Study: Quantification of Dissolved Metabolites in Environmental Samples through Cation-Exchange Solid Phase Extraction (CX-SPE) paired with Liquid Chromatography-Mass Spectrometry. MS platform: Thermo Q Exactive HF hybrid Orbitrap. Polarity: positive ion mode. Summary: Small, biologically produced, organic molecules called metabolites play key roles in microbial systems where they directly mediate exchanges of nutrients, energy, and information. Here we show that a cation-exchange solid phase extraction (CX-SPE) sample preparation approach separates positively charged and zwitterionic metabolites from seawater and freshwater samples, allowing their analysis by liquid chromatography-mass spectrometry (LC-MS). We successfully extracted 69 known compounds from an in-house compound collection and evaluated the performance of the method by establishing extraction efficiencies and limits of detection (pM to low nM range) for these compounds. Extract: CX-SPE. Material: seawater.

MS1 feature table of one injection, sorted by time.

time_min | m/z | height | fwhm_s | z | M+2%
14.61 | 274.910 | 5.6e4 | 12 | - | -
14.61 | 296.053 | 2.7e4 | 13 | - | -
14.61 | 302.905 | 2.6e4 | 10 | - | -
14.61 | 322.910 | 1.9e4 | 16 | - | -
14.61 | 362.023 | 1.9e4 | 11 | - | -
14.61 | 226.905 | 1.7e4 | 11 | - | -
14.61 | 360.868 | 1.5e4 | 16 | - | -
14.61 | 304.900 | 1.4e4 | 9 | - | -
14.63 | 172.923 | 1.6e4 | 14 | - | -
14.64 | 310.878 | 3.4e4 | 17 | - | -
14.64 | 346.054 | 3.0e4 | 16 | - | -
14.64 | 368.037 | 1.7e4 | 16 | - | -
14.66 | 196.941 | 6.7e4 | 17 | - | -
14.66 | 262.913 | 3.4e4 | 14 | - | -
14.66 | 290.908 | 1.4e4 | 11 | - | -
14.66 | 145.097 | 1.4e4 | 13 | - | -
14.67 | 270.885 | 6.7e4 | 17 | - | -
14.67 | 376.008 | 3.5e4 | 15 | - | -
14.67 | 222.879 | 2.0e4 | 16 | - | -
14.67 | 487.986 | 1.5e4 | 10 | - | -
14.69 | 262.872 | 1.3e4 | 10 | - | -
14.71 | 166.916 | 4.1e4 | 16 | - | -
14.71 | 338.872 | 2.4e4 | 12 | - | -
14.71 | 268.926 | 1.9e4 | 14 | - | -
14.71 | 442.860 | 1.5e4 | 13 | - | -
14.71 | 314.854 | 1.4e4 | 10 | - | -
14.71 | 410.857 | 1.4e4 | 6 | - | -
14.72 | 134.967 | 7.0e4 | 18 | - | -
14.72 | 298.880 | 6.5e4 | 13 | - | -
14.72 | 220.887 | 2.9e4 | 15 | - | -
14.72 | 418.829 | 2.8e4 | 10 | - | -
14.72 | 495.958 | 2.7e4 | 12 | - | -
14.72 | 322.826 | 2.5e4 | 12 | - | -
14.72 | 466.004 | 2.2e4 | 10 | - | -
14.72 | 388.875 | 1.9e4 | 9 | - | -
14.72 | 420.878 | 1.7e4 | 13 | - | -
14.72 | 538.778 | 1.4e4 | 6 | - | -
14.72 | 118.117 | 1.4e4 | 244 | - | -
14.72 | 256.264 | 1.4e4 | 49 | - | -
14.72 | 498.855 | 1.4e4 | 11 | - | -
14.74 | 396.847 | 3.7e4 | 10 | - | -
14.74 | 254.916 | 2.2e4 | 9 | - | -
14.74 | 516.797 | 1.7e4 | 7 | - | -
14.74 | 448.783 | 1.4e4 | 7 | - | -
14.77 | 397.398 | 1.7e4 | 107 | - | -
14.77 | 190.108 | 1.7e4 | 69 | - | -
14.77 | 308.848 | 1.4e4 | 10 | - | -
14.79 | 207.109 | 5.7e4 | 11 | - | -
14.79 | 615.907 | 1.7e4 | 7 | - | -
14.79 | 342.901 | 1.6e4 | 15 | - | -
14.79 | 205.947 | 1.5e4 | 18 | - | -
14.79 | 406.815 | 1.4e4 | 8 | - | -
14.79 | 97.051 | 1.4e4 | 11 | - | -
14.79 | 229.199 | 1.4e4 | 12 | - | -
14.81 | 300.844 | 4.6e4 | 11 | - | -
14.81 | 426.801 | 3.5e4 | 11 | - | -
14.81 | 346.844 | 3.5e4 | 14 | - | -
14.81 | 313.996 | 1.8e4 | 86 | - | -
14.81 | 546.751 | 1.7e4 | 8 | - | -
14.81 | 482.797 | 1.6e4 | 7 | - | -
14.81 | 370.001 | 1.4e4 | 10 | - | -
14.82 | 524.769 | 5.2e4 | 10 | - | -
14.82 | 420.793 | 2.3e4 | 13 | - | -
14.82 | 286.866 | 2.3e4 | 13 | - | -
14.82 | 713.874 | 2.1e4 | 10 | - | -
14.82 | 644.718 | 2.1e4 | 8 | - | -
14.82 | 356.022 | 1.5e4 | 7 | - | -
14.82 | 475.972 | 1.4e4 | 12 | - | -
14.84 | 296.045 | 5.2e4 | 19 | - | -
14.84 | 424.848 | 2.8e4 | 11 | - | -
14.84 | 312.041 | 1.9e4 | 19 | - | -
14.84 | 98.985 | 1.7e4 | 62 | - | -
14.84 | 272.153 | 1.5e4 | 18 | - | -
14.85 | 184.949 | 8.3e4 | 10 | - | -
14.85 | 252.138 | 4.7e4 | 19 | - | -
14.85 | 580.764 | 2.3e4 | 8 | - | -
14.85 | 335.102 | 2.3e4 | 11 | - | -
14.85 | 277.199 | 2.2e4 | 28 | - | -
14.85 | 492.324 | 2.1e4 | 26 | - | -
14.85 | 455.860 | 1.9e4 | 16 | - | -
14.85 | 369.101 | 1.4e4 | 5 | - | -
14.85 | 280.859 | 1.4e4 | 18 | - | -
14.85 | 161.096 | 1.4e4 | 23 | - | -
14.87 | 492.876 | 5.4e4 | 14 | - | -
14.87 | 304.899 | 4.8e4 | 9 | - | -
14.87 | 292.015 | 3.1e4 | 19 | - | -
14.87 | 126.078 | 2.3e4 | 344 | - | -
14.87 | 298.176 | 1.7e4 | 12 | - | -
14.87 | 352.260 | 1.6e4 | 80 | - | -
14.87 | 700.713 | 1.4e4 | 15 | - | -
14.87 | 335.910 | 1.4e4 | 15 | - | -
14.89 | 251.991 | 4.9e4 | 19 | - | -
14.89 | 722.864 | 4.1e4 | 12 | - | -
14.89 | 224.100 | 2.0e4 | 186 | - | -
14.89 | 156.102 | 1.6e4 | 26 | - | -
14.89 | 393.291 | 1.5e4 | 38 | - | -
14.89 | 222.113 | 1.5e4 | 23 | - | -
14.89 | 533.350 | 1.4e4 | 11 | - | -
14.92 | 597.959 | 5.7e4 | 9 | - | -
14.92 | 104.107 | 4.8e4 | 86 | - | -
